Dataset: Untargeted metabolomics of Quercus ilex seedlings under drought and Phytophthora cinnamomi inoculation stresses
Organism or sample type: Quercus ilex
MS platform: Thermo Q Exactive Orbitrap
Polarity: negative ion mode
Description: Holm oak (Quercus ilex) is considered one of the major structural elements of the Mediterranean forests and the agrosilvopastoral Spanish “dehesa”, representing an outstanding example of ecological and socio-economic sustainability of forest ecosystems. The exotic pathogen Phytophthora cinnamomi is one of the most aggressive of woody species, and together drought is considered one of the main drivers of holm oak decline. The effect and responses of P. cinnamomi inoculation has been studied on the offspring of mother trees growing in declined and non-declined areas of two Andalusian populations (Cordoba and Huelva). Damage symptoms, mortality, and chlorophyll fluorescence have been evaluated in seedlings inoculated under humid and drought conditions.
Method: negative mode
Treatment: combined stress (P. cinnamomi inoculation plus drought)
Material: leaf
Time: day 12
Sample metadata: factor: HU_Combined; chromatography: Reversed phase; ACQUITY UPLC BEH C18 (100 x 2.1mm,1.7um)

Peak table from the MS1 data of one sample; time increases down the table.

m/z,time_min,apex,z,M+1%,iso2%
327.0508,3.45,3.8e6,1,18,-
279.1083,3.45,3.2e6,1,14,-
561.0650,3.45,3.1e6,1,21,-
531.0752,3.45,8.8e5,1,27,-
732.0964,3.45,2.7e6,2,74,-
509.0932,3.45,1.6e6,1,24,-
610.0594,3.45,9.3e5,2,48,-
451.1244,3.46,3.2e6,1,22,5
633.0731,3.46,2.8e6,1,30,7
316.0327,3.46,1.2e6,2,33,-
834.1102,3.46,9.8e5,2,80,-
651.0508,3.48,9.0e6,2,58,-
613.0533,3.48,7.4e6,2,62,-
601.0547,3.48,4.5e6,2,56,-
405.0824,3.48,4.2e6,1,22,3
651.5212,3.48,1.9e6,2,76,-
662.0418,3.48,1.8e6,2,64,-
659.0598,3.48,7.8e5,2,70,-
617.0686,3.50,1.5e6,2,63,-
123.0450,3.50,1.0e6,-,-,-
78.9590,3.50,2.8e6,-,-,-
881.1933,3.50,2.7e6,1,42,15
467.1194,3.51,2.3e6,1,24,7
204.0301,3.51,3.9e6,1,10,-
123.0451,3.52,1.3e6,1,11,-
584.1247,3.52,1.6e6,2,66,-
211.0611,3.52,1.3e6,1,13,-
475.0336,3.53,1.1e6,2,47,-
618.0560,3.53,8.1e5,2,67,-
593.1298,3.54,3.9e6,1,32,5
353.0876,3.54,2.2e6,1,19,-
422.1602,3.55,4.0e6,1,20,4
100.9335,3.55,2.1e6,-,-,-
576.6288,3.55,1.6e6,1,18,-
419.1195,3.55,1.0e6,-,-,-
279.1083,3.55,2.4e6,1,12,-
419.0983,3.55,1.1e6,-,-,-
313.0564,3.55,9.7e5,1,15,-
366.0826,3.55,8.7e5,1,19,-
723.1563,3.57,1.2e6,1,38,-
728.1561,3.57,8.5e5,-,-,-
664.0701,3.57,9.1e5,2,64,-
465.1036,3.57,8.5e5,1,27,-
113.9887,3.58,6.0e6,-,-,-
145.0505,3.58,1.9e6,1,9,-
125.0242,3.59,1.9e6,-,-,-
676.0524,3.59,7.9e5,1,51,-
599.1164,3.59,2.0e6,1,36,-
708.0785,3.60,9.3e5,2,68,-
577.1737,3.60,8.2e5,1,37,-
865.1983,3.60,7.6e6,1,49,16
183.0297,3.60,2.1e6,1,9,-
746.0941,3.61,3.1e6,2,79,-
203.0561,3.61,2.8e6,1,9,-
514.0384,3.61,2.4e6,2,54,-
433.0774,3.61,5.2e6,1,20,4
479.0830,3.61,4.3e6,1,23,-
437.1086,3.61,1.6e6,1,28,-
327.0508,3.61,1.3e6,1,21,-
745.1401,3.61,8.4e5,1,32,-
531.0542,3.62,2.1e6,1,21,9
728.6580,3.62,8.7e5,-,-,-
483.0779,3.62,8.3e5,1,26,-
441.0822,3.62,7.6e5,1,23,-
882.1968,3.62,1.2e6,1,29,-
652.1329,3.62,1.1e6,2,74,-
100.9335,3.63,2.2e6,-,-,-
617.0493,3.64,1.2e6,2,67,-
343.1031,3.65,2.9e6,1,15,-
419.1194,3.65,2.7e6,1,22,-
100.9335,3.65,2.3e6,-,-,-
271.0700,3.65,1.9e6,1,12,-
301.0593,3.65,8.6e5,1,13,-
153.0192,3.65,7.1e6,1,7,-
429.1036,3.65,4.7e6,1,19,4
383.0981,3.65,2.4e6,1,23,-
173.0089,3.65,1.4e6,1,10,-
247.1185,3.65,1.2e6,1,18,-
365.1349,3.65,9.9e5,1,18,-
481.0753,3.65,8.7e5,1,20,-
169.0141,3.66,2.3e6,1,10,-
645.1223,3.68,3.2e6,1,38,-
691.1280,3.68,3.1e6,1,39,-
575.1191,3.68,3.0e6,-,-,-
613.1117,3.68,2.6e6,1,32,33
695.0708,3.68,1.2e6,1,54,-
255.0509,3.68,7.7e5,1,17,-
707.1610,3.69,1.2e6,1,37,12
576.1264,3.69,4.1e6,2,60,-
739.1876,3.70,1.3e6,1,37,12
451.1243,3.70,1.6e6,1,21,-
313.0564,3.71,1.1e6,1,17,-
417.1039,3.71,8.7e5,1,19,-
933.0638,3.71,2.1e6,2,90,-
375.0719,3.71,9.6e5,1,26,-
158.0821,3.72,1.7e6,1,7,-
963.1752,3.72,1.6e6,1,53,16
299.0770,3.72,1.4e6,1,15,-
677.1508,3.72,8.1e5,1,41,-
512.0592,3.73,3.3e6,2,55,-
447.1143,3.73,7.2e6,1,22,5
587.0572,3.74,8.0e6,2,63,-
721.1630,3.74,1.8e6,-,-,-
624.0754,3.74,3.0e6,2,68,-
383.0383,3.74,2.1e6,1,13,-
652.0584,3.75,9.2e5,2,65,-
353.0488,3.75,9.0e5,1,18,-
614.0609,3.75,8.9e5,2,63,-
183.0661,3.75,2.6e6,1,10,-
721.6636,3.75,8.2e5,-,-,-
217.1080,3.75,7.8e5,-,-,-
725.1722,3.77,3.1e6,1,41,11
407.0981,3.77,1.3e6,1,18,-
720.1588,3.78,5.3e6,2,81,-
176.9358,3.78,8.3e5,-,-,-
221.9467,3.78,8.5e5,-,-,-
241.8920,3.78,8.4e5,-,-,-
183.0297,3.79,1.4e6,1,11,-
216.9283,3.79,9.0e5,-,-,-
721.1397,3.80,2.7e6,1,45,-
249.1342,3.80,1.5e6,1,13,-
401.1087,3.81,1.7e6,1,22,-
313.0564,3.82,1.8e6,1,14,-
259.0587,3.82,1.3e6,1,12,-
633.0732,3.82,3.2e6,1,33,8
864.1899,3.82,9.7e5,2,96,-
229.0691,3.82,9.4e5,1,10,-
164.9569,3.83,3.6e6,-,-,-
100.9335,3.83,2.1e6,-,-,-
389.0878,3.83,1.8e6,1,20,-
78.9590,3.84,3.0e6,-,-,-
316.0327,3.84,1.0e6,2,28,-
357.0826,3.84,8.9e5,1,16,70
393.0496,3.84,1.6e6,1,18,-
241.0717,3.84,1.3e6,1,14,-
435.1294,3.84,1.1e6,1,24,-
481.1352,3.85,2.3e6,1,25,5
723.1565,3.85,3.9e6,1,37,-
222.0771,3.85,1.1e6,-,-,-
591.1143,3.86,2.2e6,1,38,-
361.1139,3.86,8.5e5,1,15,-
210.0407,3.87,3.2e6,1,9,-
399.1506,3.87,8.7e5,1,16,-
651.0510,3.87,3.1e6,2,58,-
613.0535,3.87,2.7e6,2,66,-
395.1920,3.87,2.2e6,1,21,-
601.0547,3.87,1.2e6,2,68,-
361.0564,3.87,8.4e5,1,21,-
407.0652,3.88,3.2e6,1,14,4
219.1237,3.88,8.0e5,-,-,-
576.1272,3.89,6.8e6,2,67,-
78.9590,3.89,3.1e6,-,-,-
194.9464,3.89,2.1e6,-,-,-
174.9560,3.89,1.9e6,-,-,-
403.1243,3.89,9.9e5,-,-,-
300.1087,3.89,5.9e6,1,13,-
346.1141,3.89,2.0e6,1,16,-
198.9363,3.89,1.1e6,-,-,-
625.1158,3.89,7.8e5,2,60,-
113.9888,3.90,5.4e6,-,-,-
746.0939,3.90,2.3e6,2,79,-
508.1008,3.90,1.2e6,2,56,-
483.0783,3.90,1.2e6,-,-,-
277.0716,3.90,9.5e5,-,-,-
612.0751,3.90,8.7e5,2,63,-
110.9757,3.90,2.4e6,-,-,-
419.0982,3.91,3.3e6,1,24,-
409.0302,3.91,1.9e6,-,-,-
721.1639,3.91,1.1e6,2,77,-
433.9938,3.91,1.1e6,-,-,-
1017.2099,3.91,9.9e5,1,56,24
455.0362,3.91,1.4e6,-,-,-
388.9965,3.91,1.2e6,1,32,24
419.0297,3.91,9.3e5,-,-,-
123.0449,3.92,1.4e6,-,-,-
401.0542,3.92,1.3e6,1,22,-
91.0036,3.93,4.8e6,-,-,-
125.0242,3.93,2.7e6,-,-,-
132.9233,3.93,1.7e6,-,-,-
421.0233,3.93,1.3e6,-,-,-
647.1384,3.93,1.3e6,-,-,-
587.1369,3.93,9.3e5,1,44,-
100.9335,3.93,5.8e6,-,-,-
133.0141,3.93,1.7e6,-,-,-
313.0922,3.93,1.3e6,-,-,-
121.0291,3.93,1.1e6,-,-,-
727.1931,3.93,1.1e6,1,38,-
164.0113,3.93,8.7e5,-,-,-
96.9679,3.93,8.5e5,-,-,-
246.0848,3.93,8.5e5,-,-,-
405.0697,3.94,2.9e6,1,12,-
867.2124,3.94,9.0e5,-,-,-
869.2296,3.94,5.8e6,1,48,17
677.1266,3.94,1.6e6,-,-,-
615.1280,3.94,1.3e6,-,-,-
221.0816,3.94,1.2e6,-,-,-
245.0817,3.95,7.2e6,-,-,-
115.9205,3.95,1.9e6,-,-,-
635.0890,3.95,1.8e6,1,30,-
101.9336,3.95,8.0e5,-,-,-
